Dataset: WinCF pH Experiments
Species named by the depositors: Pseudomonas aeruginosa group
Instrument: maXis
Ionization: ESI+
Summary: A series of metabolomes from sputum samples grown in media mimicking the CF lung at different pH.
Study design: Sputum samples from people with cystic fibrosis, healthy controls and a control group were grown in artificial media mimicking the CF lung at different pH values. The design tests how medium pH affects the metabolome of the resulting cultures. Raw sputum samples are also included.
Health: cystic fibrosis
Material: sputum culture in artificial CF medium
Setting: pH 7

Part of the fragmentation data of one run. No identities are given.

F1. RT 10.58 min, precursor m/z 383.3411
mz,intensity
109.1005,11
118.9422,14
165.0884,12
231.2112,12
253.1846,14
293.0713,11
324.3224,18
343.2218,11
351.1588,15
383.3426,100

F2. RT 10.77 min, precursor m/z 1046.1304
mz,intensity
195.1572,6
212.1015,5
482.5335,5
494.5674,28
495.5650,8
510.5607,100
511.5677,29
512.5632,12
513.5865,6
538.6013,6

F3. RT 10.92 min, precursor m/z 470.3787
mz,intensity
151.0954,15
175.1354,13
193.0156,14
301.1457,12
346.0953,18
364.2966,13
407.2167,12
449.9001,13
467.5393,33
470.3751,100

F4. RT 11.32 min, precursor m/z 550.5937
mz,intensity
264.2710,25
284.3070,23
288.1949,96
492.5527,21
493.5587,29
510.5602,48
534.5629,26
548.5051,21
548.5971,19
550.5966,100

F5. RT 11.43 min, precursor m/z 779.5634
mz,intensity
146.9847,16
286.1740,21
288.1933,18
308.2906,16
314.2734,18
482.5416,20
497.3078,18
510.5592,26
539.6001,17
779.5643,100

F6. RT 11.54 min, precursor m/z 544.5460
mz,intensity
216.9688,13
302.2928,18
315.1729,14
377.2244,15
523.5224,32
539.4120,15
541.5449,27
541.6022,33
542.5964,15
544.5472,100

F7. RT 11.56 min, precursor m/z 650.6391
mz,intensity
97.1120,16
113.0614,17
264.2700,100
264.3183,18
265.2706,58
282.2758,50
283.2718,17
292.2961,21
648.5580,22
648.6020,27

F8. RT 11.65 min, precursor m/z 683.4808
mz,intensity
162.1081,20
239.1003,25
245.2449,15
264.2659,24
355.0702,21
359.0271,21
429.0847,25
430.0819,20
615.4910,100
616.4984,37

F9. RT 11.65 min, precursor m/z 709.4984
mz,intensity
108.0808,14
270.2469,15
289.0584,14
327.2248,13
337.2114,13
574.5140,17
641.5046,100
641.6074,13
642.5143,50
643.5143,19

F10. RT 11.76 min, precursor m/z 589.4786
mz,intensity
125.0737,16
133.0945,15
319.2507,14
340.2967,14
395.1817,15
482.1952,17
484.5639,15
586.6139,23
587.5852,15
589.4786,100

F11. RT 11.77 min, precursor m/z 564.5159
mz,intensity
135.0115,12
172.1079,11
183.2238,11
268.3164,12
283.3055,13
285.2450,11
313.2749,18
506.5558,15
562.5315,17
564.5165,100

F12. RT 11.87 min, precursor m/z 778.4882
mz,intensity
260.1627,26
281.1946,15
510.5595,33
538.5793,17
538.6076,27
641.5092,100
642.5179,25
643.4896,18
643.5240,20
645.5361,19

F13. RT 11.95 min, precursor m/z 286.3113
mz,intensity
146.0614,49
147.0665,24
170.0288,26
174.0563,37
175.0646,100
186.0557,61
188.0746,50
200.1192,31
202.0848,27
202.1112,23

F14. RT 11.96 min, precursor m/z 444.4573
mz,intensity
111.1258,12
120.0593,12
130.0648,13
176.0636,11
184.9749,13
259.1214,13
307.1062,11
311.1252,15
441.4136,11
444.4572,100

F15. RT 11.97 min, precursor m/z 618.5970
mz,intensity
121.0985,12
166.0975,14
247.2055,18
255.2319,35
264.2774,15
270.2425,11
283.2638,16
442.1706,12
616.4960,18
618.5983,100

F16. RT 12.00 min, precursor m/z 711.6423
mz,intensity
132.9946,7
240.8683,8
258.1519,11
260.1666,100
260.2011,8
261.1710,20
262.1676,8
452.4835,14
454.4962,12
709.4969,10

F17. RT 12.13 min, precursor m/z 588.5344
mz,intensity
245.1096,16
259.1216,16
308.2940,17
309.3015,22
343.2744,17
414.8318,14
586.4715,15
586.5291,27
586.6008,21
588.5383,100

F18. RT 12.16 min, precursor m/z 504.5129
mz,intensity
122.0647,14
124.0875,13
180.1378,13
231.1026,14
243.0966,13
299.1152,14
349.2483,15
445.6788,15
484.5040,15
504.5166,100

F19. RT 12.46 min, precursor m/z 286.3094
mz,intensity
125.0980,19
146.0597,29
147.0667,28
174.0559,20
175.0627,100
176.0733,27
186.0537,75
188.0711,40
201.0761,36
240.2696,20

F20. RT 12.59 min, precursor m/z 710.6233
mz,intensity
230.9854,12
297.2694,12
327.2266,15
607.3878,12
618.5046,12
643.5331,100
644.5327,42
674.1915,13
708.6503,22
710.6292,67

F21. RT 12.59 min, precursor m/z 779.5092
mz,intensity
90.9720,19
158.9652,31
258.1468,42
260.1636,25
511.5624,19
522.5996,32
538.5942,25
643.5299,100
644.5405,42
645.5515,21

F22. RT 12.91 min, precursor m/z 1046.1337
mz,intensity
538.5922,100
539.5972,46
540.6020,11

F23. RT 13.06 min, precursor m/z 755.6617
mz,intensity
124.0865,8
184.0740,100
246.1417,9
247.2417,9
382.2885,8
391.3032,8
430.9094,8
617.5153,11
752.7841,9
755.6628,9

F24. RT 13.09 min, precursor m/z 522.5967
mz,intensity
104.9974,3
136.0159,3
177.1169,3
184.0698,3
244.1697,3
268.3102,3
270.3123,8
271.3271,3
499.7377,3
522.5975,100

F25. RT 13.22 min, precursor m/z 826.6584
mz,intensity
101.8981,9
141.0667,9
174.9330,10
184.0733,100
264.2757,10
282.2757,12
551.5052,9
646.6157,13
647.6243,10
766.5756,9
